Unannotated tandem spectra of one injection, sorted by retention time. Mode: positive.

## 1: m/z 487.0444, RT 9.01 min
98.9178	19
168.1009	9
217.0395	59
217.0841	6
224.7942	7
227.0218	23
259.0776	8
264.0041	36
297.0932	14
299.9806	56
362.7400	34
399.9807	10
416.0247	41
426.9188	12
443.9489	40
451.0101	19
455.1375	22
487.0410	100

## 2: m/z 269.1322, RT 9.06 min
84.9572	100
96.9707	64
98.9732	50
99.9796	29
112.1120	38
137.0270	25
138.0901	38
158.8636	32
167.0374	41
177.0881	29
179.0145	45
194.1523	80
212.0932	76
214.1425	19
231.8643	18
232.8952	25
258.8662	21
269.1337	64

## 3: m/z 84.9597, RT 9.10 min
61.9261	63
61.9499	7
74.3381	22
80.9409	100

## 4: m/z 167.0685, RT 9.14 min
67.9334	13
79.0541	5
84.9592	100
85.9385	6
94.9432	12
102.9684	12
105.0703	9
111.0813	10
121.0763	6
124.0850	18

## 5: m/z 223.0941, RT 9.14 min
81.0686	77
84.9595	100
93.9721	18
96.9702	42
97.9434	50
109.0993	35
110.9864	28
116.8478	8
117.0515	49
133.0752	48
133.9109	76
137.9626	16
149.0180	13
152.1604	6
183.0302	22
207.0655	33
207.0987	25
223.0905	51

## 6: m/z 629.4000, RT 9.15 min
132.9862	4
184.1682	20
185.1715	8
246.1297	18
285.1825	4
302.1904	8
328.2085	11
360.0013	3
385.2685	4
386.3990	4
435.4116	6
439.0204	3
519.0552	4
521.9128	9
527.0058	3
579.6548	7
586.9143	5
629.3976	100

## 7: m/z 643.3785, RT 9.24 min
161.8293	4
184.1682	48
245.1480	15
302.1922	22
304.9367	18
342.1897	49
385.2680	24
396.7759	7
398.8396	15
410.6639	19
434.6780	24
452.9878	4
513.2911	32
526.7922	5
598.9316	15
627.7198	13
629.5977	5
643.3802	100

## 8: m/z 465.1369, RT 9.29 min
200.9310	5
239.0365	7
246.1163	12
259.8022	14
265.1026	7
291.9281	13
302.8244	6
318.1328	7
321.1215	7
335.7319	14
345.8619	15
349.8585	5
369.0095	5
386.7580	4
431.8405	9
448.9213	7
449.1026	4
465.1366	100

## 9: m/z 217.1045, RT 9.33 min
62.9810	35
75.0418	35
99.0433	49
102.0531	31
111.0415	62
129.0207	37
144.0790	26
148.9672	48
153.0625	39
155.0667	33
155.1056	84
156.0866	32
156.1103	25
171.0892	34
173.0752	35
183.1005	31
198.9421	39
217.1031	100

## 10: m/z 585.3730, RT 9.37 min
99.0421	1
102.0367	1
102.0900	29
202.1055	6
231.0413	2
284.1858	11
285.1832	3
343.1830	1
411.9090	4
413.0895	2
468.7739	1
486.3554	2
512.6847	2
525.3196	2
525.6246	2
532.7051	1
585.3719	100

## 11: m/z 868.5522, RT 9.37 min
80.9486	13
189.0454	9
286.1833	4
375.7652	4
477.3228	17
486.4886	3
502.3388	4
612.7938	5
695.6106	3
714.9462	12
765.8083	4
808.8193	9
816.4610	3
825.8598	7
851.7291	3
864.7520	4
866.7070	3
868.5530	100

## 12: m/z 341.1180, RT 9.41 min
73.0273	11
74.0588	6
84.0827	6
109.1003	9
131.9299	6
133.0606	10
135.1151	7
165.0980	6
184.1176	9
191.0297	14
191.0891	7
195.0090	7
213.1077	7
248.9728	10
260.1097	7
263.0149	12
301.1226	17
341.1165	100

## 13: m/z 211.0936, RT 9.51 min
109.0731	39
111.0796	39
120.9490	25
124.9610	45
124.9857	5
137.0554	41
151.8945	72
154.9748	40
193.1320	100

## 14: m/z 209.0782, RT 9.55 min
68.9707	11
85.9621	100
88.9522	75
88.9800	10
88.9995	5
109.8583	16
119.0817	50
120.9494	32
124.1525	13
142.0848	43
147.0132	25
175.0068	10
175.0869	7
175.2129	19
176.1702	7
187.2415	21

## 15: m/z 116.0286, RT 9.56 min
62.0102	35
65.0099	6
70.0636	97
70.0813	20
71.9267	64
71.9489	11
72.0818	29
72.9363	85
72.9853	69
73.0003	19
73.0126	8
75.0030	100
96.0546	12
100.9873	6
101.1235	10
103.0923	8

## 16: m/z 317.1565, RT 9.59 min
103.0956	5
259.1139	100
260.1179	9
317.1570	32

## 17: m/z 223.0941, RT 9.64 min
80.0789	14
82.9558	39
86.0945	100
97.0663	13
97.9426	50
97.9612	41
119.0342	13
123.1163	40
130.9265	15
137.9644	18
139.0201	12
141.9348	12
152.0674	54
167.0373	59
168.0993	20
168.9087	30
179.0361	26
183.0471	22

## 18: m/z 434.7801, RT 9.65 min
62.0602	9
81.0710	9
84.0791	8
95.0828	6
102.0910	100
103.0945	15
123.1150	31
145.0493	10
184.1331	13
202.1073	28
234.1762	11
284.1863	13
304.8347	5
342.8515	7
347.7361	16
358.2141	5
412.2846	6
434.7778	26

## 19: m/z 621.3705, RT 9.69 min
80.9462	6
157.1350	2
184.1686	43
186.1767	4
280.0580	2
298.2020	11
328.8345	2
408.8445	3
466.8323	2
467.3442	3
468.3451	3
469.0296	2
470.7970	4
522.9839	4
561.7896	6
591.6368	3
609.2537	7
621.3704	100

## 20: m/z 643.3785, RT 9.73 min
102.0897	13
220.0258	3
260.1088	8
385.2729	6
445.9755	5
498.4567	2
499.0792	5
515.1472	3
525.1409	10
532.1417	3
582.0960	6
584.7024	3
585.6282	3
588.8994	7
595.8926	7
626.9425	6
627.0082	5
643.3766	100

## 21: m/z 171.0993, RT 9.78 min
74.9602	14
81.0680	18
83.0502	15
88.9522	24
89.9058	25
89.9587	11
94.9660	20
96.9608	100
97.9618	37
101.9380	37
110.1027	8
120.9527	33
122.9686	34
125.0940	17

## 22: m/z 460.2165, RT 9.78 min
123.1165	100
202.1075	98
202.1473	6
241.1342	27
260.1090	90
261.1083	10
262.1266	43
286.1238	24
306.0442	10
313.8198	6
334.3461	7
342.1879	13
344.9017	15
383.8668	6
398.9690	10
411.2321	12
413.7974	7
460.2178	39

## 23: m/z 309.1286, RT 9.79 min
62.9818	78
83.0851	46
84.0787	56
106.0624	47
121.0284	54
125.0194	39
157.8632	38
162.8325	74
176.9799	46
184.1295	100
207.0939	55
208.1024	42
208.9856	38
209.0708	66
250.9119	65
253.0713	98
253.1035	37
276.1235	81

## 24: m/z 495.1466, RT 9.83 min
129.0991	12
207.1244	6
316.9481	15
327.1324	12
332.8113	7
367.1443	8
375.2013	12
376.1999	8
401.0038	7
447.2434	10
448.7627	8
451.0644	6
451.1340	7
451.2411	7
477.2505	8
477.8426	11
477.9407	9
495.1484	100

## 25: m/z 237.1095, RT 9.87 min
60.0554	46
73.0293	62
74.9378	81
84.9575	88
85.9639	42
87.9539	51
89.0597	39
96.0636	34
113.9052	23
129.0106	21
152.0701	86
152.9950	18
164.0173	27
180.0630	30
193.0798	23
221.1658	21
222.1589	44
237.1100	100

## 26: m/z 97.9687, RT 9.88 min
72.9362	54
73.3859	7
79.7113	9
80.9745	100
81.0148	5

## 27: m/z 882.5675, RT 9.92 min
107.0868	10
140.9021	7
184.1659	13
668.4377	7
751.5079	6
762.5035	5
775.7250	7
784.7769	7
786.7499	9
789.4966	14
802.8294	7
828.0827	10
828.2592	9
828.4234	13
831.5659	9
852.9231	6
853.0543	5
882.5654	100

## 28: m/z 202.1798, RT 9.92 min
60.9589	6
83.0484	79
83.0756	9
89.9596	80
89.9905	8
100.1080	22
102.0917	100
102.8488	11
130.8866	29
141.0937	13
142.1563	66
142.1881	6
145.0469	61
152.9802	66
188.1333	26

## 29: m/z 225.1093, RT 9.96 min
81.0681	5
100.1121	29
112.9661	31
146.9409	35
157.1920	13
157.8915	100
162.0749	58
169.0947	9
175.1224	67
200.2383	5
225.1079	79

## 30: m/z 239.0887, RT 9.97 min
84.0811	54
89.0580	45
100.1310	9
102.0879	17
109.0269	40
123.9969	13
129.0212	11
137.0253	33
155.8149	10
155.8612	27
181.0173	100
193.0161	43
193.0811	38
193.1050	9
200.0081	24
202.1034	34
223.0936	26
225.0680	38

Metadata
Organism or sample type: Homo sapiens
Mass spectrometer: 6540 Q-TOF LC/MS
Preparation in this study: Intracellular metabolites extracted with cold acetonitrile/water and methanol:ACN:water; HSS T3 C18 reversed-phase UPLC, Agilent 6540 Q-TOF, positive mode, data-dependent MS/MS.
Treatment: anti-CD3/CD28 antibodies
Material: MAIT cells (CD161+ TCR Va7.2+), intracellular extract
Time: 16 h
Title: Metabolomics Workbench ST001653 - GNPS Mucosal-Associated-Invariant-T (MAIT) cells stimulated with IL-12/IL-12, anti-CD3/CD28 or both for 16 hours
